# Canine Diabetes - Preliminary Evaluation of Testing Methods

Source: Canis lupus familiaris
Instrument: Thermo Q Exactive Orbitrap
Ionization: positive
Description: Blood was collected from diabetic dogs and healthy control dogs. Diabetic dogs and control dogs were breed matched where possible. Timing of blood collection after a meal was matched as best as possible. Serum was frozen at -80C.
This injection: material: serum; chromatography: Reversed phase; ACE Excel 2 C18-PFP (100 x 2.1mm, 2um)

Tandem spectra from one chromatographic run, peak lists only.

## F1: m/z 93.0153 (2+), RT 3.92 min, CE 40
strong (>30%): 56.9652 60.9579 69.5065 78.5117 84.9598
medium (5-30%): 57.0338 75.0259 76.5151 81.0141 87.5170 91.0106 102.9704
weak (<5%): 52.3739 54.7796 63.1726 65.5656 67.5102 80.9999 134.2705 135.7072 140.0388

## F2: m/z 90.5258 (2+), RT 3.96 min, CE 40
strong (>30%): 56.9651 67.5100 76.5151
medium (5-30%): 58.5048 79.0178 85.5204 88.0232
weak (<5%): 77.0169

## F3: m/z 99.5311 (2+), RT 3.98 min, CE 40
strong (>30%): 56.9651 67.5100 76.5151 88.0232
medium (5-30%): 58.5049 72.0444 79.0177 85.5203 97.0077 97.0285
weak (<5%): 71.0489 77.0127 78.9970

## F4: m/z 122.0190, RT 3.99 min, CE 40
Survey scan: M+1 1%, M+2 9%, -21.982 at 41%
strong (>30%): 84.9597
medium (5-30%): 56.9651 61.0399 97.0077 102.9704 105.0029 122.0192
weak (<5%): 78.9970 99.0029

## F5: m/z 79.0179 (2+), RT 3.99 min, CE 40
strong (>30%): 56.9651 67.5100 76.5151
medium (5-30%): 85.5204
weak (<5%): 58.5048 88.0231 97.0079

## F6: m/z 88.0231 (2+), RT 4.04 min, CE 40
strong (>30%): 56.9651 67.5100 76.5150
medium (5-30%): 58.5048 79.0179 85.5205 88.0230
weak (<5%): 70.0652 74.9752 86.0180

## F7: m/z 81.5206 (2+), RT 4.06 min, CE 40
strong (>30%): 56.9651 67.5100 76.5151
medium (5-30%): 58.5050 60.9580 69.5065 78.5121 85.5204
weak (<5%): 97.0077

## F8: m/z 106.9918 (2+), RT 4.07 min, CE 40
strong (>30%): 97.0077
medium (5-30%): 56.9651 60.9580 78.9972 79.0543 88.9527 125.0111
weak (<5%): 56.5745 68.9522 69.5525 71.9293 87.6767 88.9903 120.9259 124.0147 152.4982

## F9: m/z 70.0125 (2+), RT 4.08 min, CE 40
strong (>30%): 56.9651 67.5100 76.5150
medium (5-30%): 58.5048
weak (<5%): 84.1559 84.8218 85.5206 97.5181 108.7635

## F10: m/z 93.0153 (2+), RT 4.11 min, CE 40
strong (>30%): 56.9650 60.9580 69.5066 78.5116 84.9597
medium (5-30%): 57.0338 60.5013 75.0262 87.5170 90.0195 91.0102 102.9704 171.3550
weak (<5%): 69.0082 76.5151 127.3868 144.3203 173.7826 179.0195

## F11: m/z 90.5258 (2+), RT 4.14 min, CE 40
strong (>30%): 56.9651 67.5100 76.5151
medium (5-30%): 58.5048 79.0179 85.5204 88.0232
weak (<5%): 74.9754

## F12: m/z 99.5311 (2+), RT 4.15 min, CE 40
strong (>30%): 56.9651 67.5101 76.5151 88.0232
medium (5-30%): 58.5049 72.0445 79.0178 85.5205 97.0077
weak (<5%): 70.0127 71.0490 77.0127 78.9971 97.0285

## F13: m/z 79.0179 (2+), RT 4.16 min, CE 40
strong (>30%): 56.9651 67.5100 76.5151
medium (5-30%): 85.5206
weak (<5%): 58.5048 74.9753 88.0233

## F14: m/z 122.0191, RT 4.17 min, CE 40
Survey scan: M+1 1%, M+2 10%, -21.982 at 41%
strong (>30%): 84.9597 122.0191
medium (5-30%): 56.9651 61.0398 97.0077 102.9701 105.0031
weak (<5%): 78.9970 99.0032

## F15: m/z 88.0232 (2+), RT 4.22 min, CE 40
strong (>30%): 56.9651 67.5100 76.5152
medium (5-30%): 58.5049 79.0179 85.5205 88.0230
weak (<5%): 60.0447 70.0651 77.0129

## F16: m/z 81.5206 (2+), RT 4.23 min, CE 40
strong (>30%): 56.9651 67.5100 76.5151
medium (5-30%): 60.9580 69.5067 78.5117 85.5205
weak (<5%): 58.5049 74.9754 88.0229

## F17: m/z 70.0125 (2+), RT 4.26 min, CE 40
strong (>30%): 56.9651 67.5099 76.5151
weak (<5%): 50.1384 51.9511 54.0705 74.4992 85.5207 86.5647 128.8338 135.9293

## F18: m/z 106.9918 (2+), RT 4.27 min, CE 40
strong (>30%): 88.9525 97.0078
medium (5-30%): 56.9651 60.9580 78.9970 79.0543 88.9902
weak (<5%): 57.5769 59.7197 68.9522 89.7394 98.0168 114.4850 124.0147 125.0121 125.9609

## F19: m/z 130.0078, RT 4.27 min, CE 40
strong (>30%): 84.9595 97.0074
medium (5-30%): 56.9651 88.9524 102.9702 120.9807
weak (<5%): 55.0546 60.0446 71.9294 71.9520 74.0236 78.9970 83.0491 85.0281 85.0646 102.0218 107.0008 120.0234 125.0108 125.9604

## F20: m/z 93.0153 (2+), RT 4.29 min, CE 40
strong (>30%): 56.9651 60.9580 69.5064 78.5117 84.9596
medium (5-30%): 57.0337 59.9436 67.5102 74.9752 75.0262 76.5153 81.0003 90.0195 91.0103 102.9700 120.9808
weak (<5%): 73.3358 78.9355 81.0139 127.0017 146.6667

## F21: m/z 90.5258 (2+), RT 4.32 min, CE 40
strong (>30%): 56.9651 67.5100 76.5151
medium (5-30%): 58.5048 79.0179 85.5204 88.0231

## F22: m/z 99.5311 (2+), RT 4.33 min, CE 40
strong (>30%): 56.9651 67.5101 76.5151 88.0232
medium (5-30%): 58.5048 72.0444 79.0178 85.5204 97.0078
weak (<5%): 71.0490 77.0127 78.9970 83.0129 97.0285

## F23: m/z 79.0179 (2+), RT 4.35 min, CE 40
strong (>30%): 56.9650 67.5100 76.5150
medium (5-30%): 85.5206
weak (<5%): 58.5048 88.0231

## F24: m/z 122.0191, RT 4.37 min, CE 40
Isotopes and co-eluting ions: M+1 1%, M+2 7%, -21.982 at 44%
strong (>30%): 84.9597
medium (5-30%): 56.9651 61.0398 88.0231 97.0077 102.9704 105.0030 122.0192
weak (<5%): 79.0177 95.0492

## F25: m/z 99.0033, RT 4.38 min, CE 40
strong (>30%): 56.9651 88.0231
medium (5-30%): 78.9970 79.0179 97.0077 99.0032
weak (<5%): 70.0127 71.0492 97.0285

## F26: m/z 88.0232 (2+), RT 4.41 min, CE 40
strong (>30%): 56.9651 67.5100 76.5152
medium (5-30%): 58.5049 79.0180 85.5205 88.0231
weak (<5%): 70.0652 74.9757 77.0129

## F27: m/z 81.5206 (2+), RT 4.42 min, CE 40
strong (>30%): 56.9651 67.5100 76.5151
medium (5-30%): 60.9579 69.5068 78.5116 85.5204
weak (<5%): 58.5049 74.9754 88.0231

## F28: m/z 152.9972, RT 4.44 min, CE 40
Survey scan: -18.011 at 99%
strong (>30%): 97.0077 125.0025
medium (5-30%): 55.9347 78.9970 88.9524 125.9614
weak (<5%): 72.9369 90.9477 92.9004 106.9634 106.9924 135.9450 137.9842

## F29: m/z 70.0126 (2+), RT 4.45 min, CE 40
strong (>30%): 56.9651 67.5100 76.5151
weak (<5%): 58.5049 83.3510 85.5205 124.2339

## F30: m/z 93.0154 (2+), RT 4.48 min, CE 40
strong (>30%): 56.9651 60.9580 69.5065 78.5117 84.9598
medium (5-30%): 57.0338 67.5102 75.0262 81.0006 91.0103 102.9704 120.9807
weak (<5%): 58.0296 74.3007 87.5170 118.3507

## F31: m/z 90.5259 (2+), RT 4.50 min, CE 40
strong (>30%): 56.9651 67.5100 76.5153
medium (5-30%): 58.5048 79.0179 85.5206 88.0232

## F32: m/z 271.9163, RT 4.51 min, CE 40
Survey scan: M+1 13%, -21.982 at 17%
strong (>30%): 58.1673 73.7781 75.3835 90.8199 107.4016 117.5319 123.2913 164.4230 187.1227 212.2574

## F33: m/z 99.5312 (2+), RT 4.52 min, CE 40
strong (>30%): 56.9651 67.5100 76.5151 79.0179 88.0231
medium (5-30%): 58.5049 72.0444 85.5206 97.0077
weak (<5%): 71.0492 77.0126 78.9970 86.0180 97.0285

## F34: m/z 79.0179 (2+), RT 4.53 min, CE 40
strong (>30%): 56.9651 67.5100 76.5152
medium (5-30%): 58.5049 85.5206
weak (<5%): 88.0231

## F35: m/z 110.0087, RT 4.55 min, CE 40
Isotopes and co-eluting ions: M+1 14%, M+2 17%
strong (>30%): 56.9650 79.0177 88.0231
medium (5-30%): 105.0035

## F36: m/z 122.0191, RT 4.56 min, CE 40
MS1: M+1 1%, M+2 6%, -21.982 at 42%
strong (>30%): 84.9597 122.0191
medium (5-30%): 56.9651 61.0399 97.0077 102.9704 105.0031
weak (<5%): 78.9970 85.9631 95.0492 99.0032

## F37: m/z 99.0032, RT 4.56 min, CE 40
strong (>30%): 56.9651 88.0232 97.0077
medium (5-30%): 78.9971 79.0179 99.0031
weak (<5%): 70.0126 71.0490 72.0443 97.0285

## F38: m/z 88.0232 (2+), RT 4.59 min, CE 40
strong (>30%): 56.9651 67.5100 76.5152
medium (5-30%): 58.5049 79.0178 85.5205 88.0231
weak (<5%): 70.0652 74.9754 77.0129

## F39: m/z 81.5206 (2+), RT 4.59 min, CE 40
strong (>30%): 56.9651 67.5100 76.5151
medium (5-30%): 58.5049 60.9580 69.5066 78.5118 85.5202

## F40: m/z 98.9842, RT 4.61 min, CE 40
strong (>30%): 56.9651 98.9841
medium (5-30%): 78.9971 79.0177 88.0232 97.0077
weak (<5%): 71.0493 72.0443
